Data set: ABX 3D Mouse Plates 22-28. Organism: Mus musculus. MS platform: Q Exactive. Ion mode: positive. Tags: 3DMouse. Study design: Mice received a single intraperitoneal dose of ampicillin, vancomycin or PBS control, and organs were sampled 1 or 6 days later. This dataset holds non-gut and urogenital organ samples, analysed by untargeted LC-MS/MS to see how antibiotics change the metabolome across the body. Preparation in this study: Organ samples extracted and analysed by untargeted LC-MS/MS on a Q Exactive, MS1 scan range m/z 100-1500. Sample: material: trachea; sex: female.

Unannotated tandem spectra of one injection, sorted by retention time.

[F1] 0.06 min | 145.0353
#mass/charge|RelativeIntensity
62.9295|3
78.9972|1
84.9599|13
97.0076|4
103.9560|1
104.0087|4
118.9675|1
121.9662|21
122.0193|100
126.9554|6
145.0356|1

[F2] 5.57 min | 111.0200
#mass/charge|RelativeIntensity
57.9352|1
70.0654|1
70.9421|14
70.9581|2
72.9374|2
77.9989|10
78.9990|4
87.0041|35
88.0043|100
88.9524|5
89.0020|23
90.9477|1
96.0094|2
97.0096|31
98.0072|9
106.0148|1

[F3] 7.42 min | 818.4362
#mass/charge|RelativeIntensity
62.9822|18
75.8745|1
88.9700|1
88.9975|17
145.9042|2
162.9074|11
163.9157|1
169.1881|1
184.0737|3
187.9154|1
201.9744|1
323.1956|7
325.2113|100
326.2147|6
346.8824|1
428.1623|9
457.1639|2
484.1919|1
536.0092|1
802.7151|1
818.4364|6

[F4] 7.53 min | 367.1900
#mass/charge|RelativeIntensity
116.9720|36
116.9845|24
131.0001|20
145.0158|17
157.0162|11
158.9954|26
170.9951|21
173.0108|57
174.9901|50
177.0056|33
181.0523|16
185.0107|14
187.0267|17
189.0057|58
191.0214|15
199.0267|14
203.0211|13
285.1358|31
303.1462|100
321.1568|63
326.1617|10
339.1686|12

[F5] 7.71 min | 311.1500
#mass/charge|RelativeIntensity
116.9842|8
131.0003|40
140.9845|9
143.0004|26
145.0161|15
153.0208|13
157.0158|15
167.0363|13
170.9950|27
171.0318|10
174.9901|59
181.0525|14
185.0109|58
185.0466|7
189.0057|100
195.0674|12
199.0265|28
203.0213|42
209.0834|8
213.0418|16
217.0372|10
309.1369|9

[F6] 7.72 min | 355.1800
#mass/charge|RelativeIntensity
61.0109|31
75.0264|38
77.0057|30
79.0211|23
85.1012|14
91.0572|15
93.0362|44
95.0162|67
115.9637|24
117.0732|34
131.0887|23
132.9959|22
172.9908|27
176.9858|90
191.0009|100
192.9975|18
201.0214|21
215.0377|39
218.8683|18
311.1310|19
313.1482|34
331.3013|19

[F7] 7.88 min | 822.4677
#mass/charge|RelativeIntensity
62.9821|8
88.9975|22
116.9922|1
162.9069|10
325.2101|2
327.2269|100
328.2310|9
427.1488|2
430.1756|13
431.1765|1
443.1491|1
444.1550|7
459.1762|2
470.1746|2
668.8511|1
822.4621|6

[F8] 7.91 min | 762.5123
#mass/charge|RelativeIntensity
60.0812|2
86.0965|12
87.0998|2
104.1069|1
124.9999|5
184.0734|100
185.0770|17
186.0780|4
406.2184|1

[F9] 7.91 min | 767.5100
#mass/charge|RelativeIntensity
69.0702|3
72.9375|3
81.0698|3
83.0854|3
90.9476|5
151.9776|3
238.0646|3
335.1671|36
336.1750|27
337.1819|100
339.2903|12
354.1890|4
355.1933|62
356.1989|4
378.2068|4
410.2088|7
411.2184|35
518.9300|3
522.4237|4
733.7244|3
753.8656|4

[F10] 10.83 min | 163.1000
#mass/charge|RelativeIntensity
97.8733|4
122.0716|20
136.0871|4
138.8852|4
163.0976|100

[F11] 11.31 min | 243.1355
#mass/charge|RelativeIntensity
57.9095|5
59.0609|5
62.9735|5
79.9351|5
88.9262|6
115.9640|43
116.9717|55
210.8837|50
228.8951|25
233.8996|100
238.8792|30
243.1345|10

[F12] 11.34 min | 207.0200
#mass/charge|RelativeIntensity
115.9641|100
116.9725|5
133.9747|18
148.0872|1
156.9905|4
165.1133|3
165.9910|7
184.0019|11

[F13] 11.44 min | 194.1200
#mass/charge|RelativeIntensity
58.0656|14
60.9510|5
87.9772|20
88.9804|5
135.0441|71
191.8858|6
194.1170|100

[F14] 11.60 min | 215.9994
#mass/charge|RelativeIntensity
52.4132|2
82.2757|4
87.9771|100
115.7056|3
115.7151|3
173.9887|37

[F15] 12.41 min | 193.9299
#mass/charge|RelativeIntensity
58.0657|37
84.9600|4
107.0495|4
135.0441|100
141.9703|10
170.9141|30
170.9733|5
188.9245|41
193.9300|41
